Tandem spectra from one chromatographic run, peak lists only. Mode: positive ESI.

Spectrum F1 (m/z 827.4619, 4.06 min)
* 827.459(100)
* 215.126(8)
* 823.514(5)
* 133.086(5)
* 639.354(5)
* 824.495(4)
* 173.081(4)
* 109.929(3)
* 155.100(2)
* 205.104(2)
* 617.961(2)
* 129.054(2)
* 108.076(2)
* 147.116(2)
* 785.129(2)
* 266.157(2)
* 457.290(2)
* 487.807(2)
* 569.728(2)
* 87.045(2)
* 157.090(2)
* 666.357(2)

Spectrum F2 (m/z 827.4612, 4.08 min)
* 827.461(100)
* 427.272(6)
* 155.068(5)
* 81.032(5)
* 824.492(5)
* 137.061(5)
* 823.527(5)
* 331.253(4)
* 286.162(3)
* 481.242(3)
* 825.389(3)
* 179.087(3)
* 259.149(3)
* 572.228(3)
* 687.094(3)
* 307.177(3)
* 668.335(3)
* 798.972(3)
* 87.045(3)
* 132.047(3)
* 175.112(3)
* 199.102(3)

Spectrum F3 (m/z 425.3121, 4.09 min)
* 117.090(100)
* 133.083(70)
* 175.132(61)
* 121.078(61)
* 215.130(54)
* 365.157(39)
* 305.134(39)
* 177.110(32)
* 89.057(25)
* 187.117(25)
* 423.206(24)
* 216.125(23)
* 181.087(22)
* 143.087(20)
* 406.270(20)
* 120.081(18)
* 122.077(18)
* 395.681(18)
* 166.982(17)
* 309.236(17)
* 339.701(17)
* 190.121(16)

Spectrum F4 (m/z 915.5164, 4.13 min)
* 915.514(100)
* 111.041(17)
* 859.347(16)
* 443.236(14)
* 425.199(14)
* 141.051(13)
* 205.109(13)
* 259.051(12)
* 241.151(10)
* 444.235(10)
* 412.266(9)
* 341.131(9)
* 239.153(9)
* 307.241(8)
* 481.556(8)
* 912.562(8)
* 390.268(8)
* 459.121(8)
* 378.242(8)
* 157.070(7)
* 215.110(7)
* 217.125(7)

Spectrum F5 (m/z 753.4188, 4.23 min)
* 753.422(100)
* 551.296(16)
* 111.072(14)
* 495.216(13)
* 436.094(13)
* 695.314(13)
* 124.080(11)
* 750.485(11)
* 155.072(11)
* 285.840(10)
* 190.122(10)
* 245.151(10)
* 379.149(10)
* 519.255(10)
* 751.917(10)
* 177.105(9)
* 357.273(9)
* 361.206(9)
* 537.781(9)
* 751.612(9)
* 586.792(9)
* 89.056(8)

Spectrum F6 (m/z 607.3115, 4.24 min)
* 166.086(100)
* 607.316(77)
* 291.168(69)
* 589.302(56)
* 293.186(48)
* 148.074(46)
* 301.152(36)
* 151.092(27)
* 480.213(24)
* 150.092(22)
* 167.092(22)
* 464.214(21)
* 90.063(21)
* 590.307(20)
* 406.211(18)
* 294.189(17)
* 304.172(17)
* 274.159(16)
* 275.168(16)
* 303.167(15)
* 292.171(15)
* 466.227(14)

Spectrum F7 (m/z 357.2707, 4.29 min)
* 247.174(100)
* 235.174(91)
* 261.182(83)
* 235.118(72)
* 249.189(71)
* 187.153(55)
* 207.132(55)
* 161.122(51)
* 137.094(48)
* 209.153(46)
* 81.072(45)
* 163.154(45)
* 241.873(39)
* 126.087(38)
* 173.099(38)
* 164.150(35)
* 145.101(34)
* 339.061(34)
* 173.135(33)
* 102.967(32)
* 211.154(32)
* 219.071(32)

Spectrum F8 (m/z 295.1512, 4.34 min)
* 295.150(100)
* 235.132(8)
* 95.080(5)
* 235.096(4)
* 242.197(4)
* 153.130(3)
* 161.130(3)
* 137.100(3)
* 279.230(3)
* 293.197(3)
* 261.140(2)
* 184.069(2)
* 93.068(2)
* 276.204(2)
* 249.182(2)
* 233.110(2)
* 273.076(2)
* 273.138(2)
* 107.087(2)
* 145.100(2)
* 155.097(2)
* 80.056(2)

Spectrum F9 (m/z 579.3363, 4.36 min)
* 579.341(100)
* 177.110(12)
* 89.059(11)
* 577.297(9)
* 576.378(9)
* 577.326(9)
* 133.087(7)
* 221.136(7)
* 114.087(6)
* 241.175(6)
* 562.345(5)
* 125.095(5)
* 463.197(5)
* 81.070(5)
* 273.060(5)
* 269.093(5)
* 323.847(5)
* 172.155(5)
* 189.130(5)
* 249.159(4)
* 407.287(4)
* 486.670(4)

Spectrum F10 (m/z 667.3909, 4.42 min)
* 667.391(100)
* 665.372(8)
* 177.115(7)
* 497.017(6)
* 596.654(5)
* 188.074(5)
* 356.709(4)
* 544.276(4)
* 609.262(4)
* 622.431(4)
* 165.167(4)
* 185.131(4)
* 188.106(4)
* 398.177(4)
* 429.112(4)
* 131.084(4)
* 171.058(4)
* 423.897(4)
* 515.592(4)
* 157.088(4)
* 258.140(4)
* 577.071(4)

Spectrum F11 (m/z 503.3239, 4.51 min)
* 503.319(100)
* 130.999(14)
* 466.179(13)
* 261.185(13)
* 441.166(12)
* 149.065(12)
* 445.204(11)
* 488.309(11)
* 165.128(11)
* 339.139(10)
* 177.108(10)
* 304.077(10)
* 437.179(10)
* 117.067(9)
* 345.146(9)
* 458.990(9)
* 465.148(9)
* 267.162(9)
* 123.075(8)
* 147.117(8)
* 85.063(8)
* 125.095(8)

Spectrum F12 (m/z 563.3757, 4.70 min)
* 563.379(100)
* 199.153(4)
* 561.335(3)
* 468.252(2)
* 225.111(2)
* 155.075(2)
* 337.203(2)
* 244.105(2)
* 261.148(2)
* 405.206(2)
* 305.163(2)
* 392.988(2)
* 503.342(2)
* 224.174(2)
* 422.273(2)
* 435.162(2)
* 199.109(1)
* 265.082(1)
* 195.077(1)
* 141.052(1)
* 324.146(1)
* 161.129(1)

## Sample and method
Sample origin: Homo sapiens
Acquired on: maXis impact HD
Sample: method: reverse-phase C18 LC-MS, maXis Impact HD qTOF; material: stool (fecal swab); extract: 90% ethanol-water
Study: American Gut Phase 1 - Metabolomics
MassIVE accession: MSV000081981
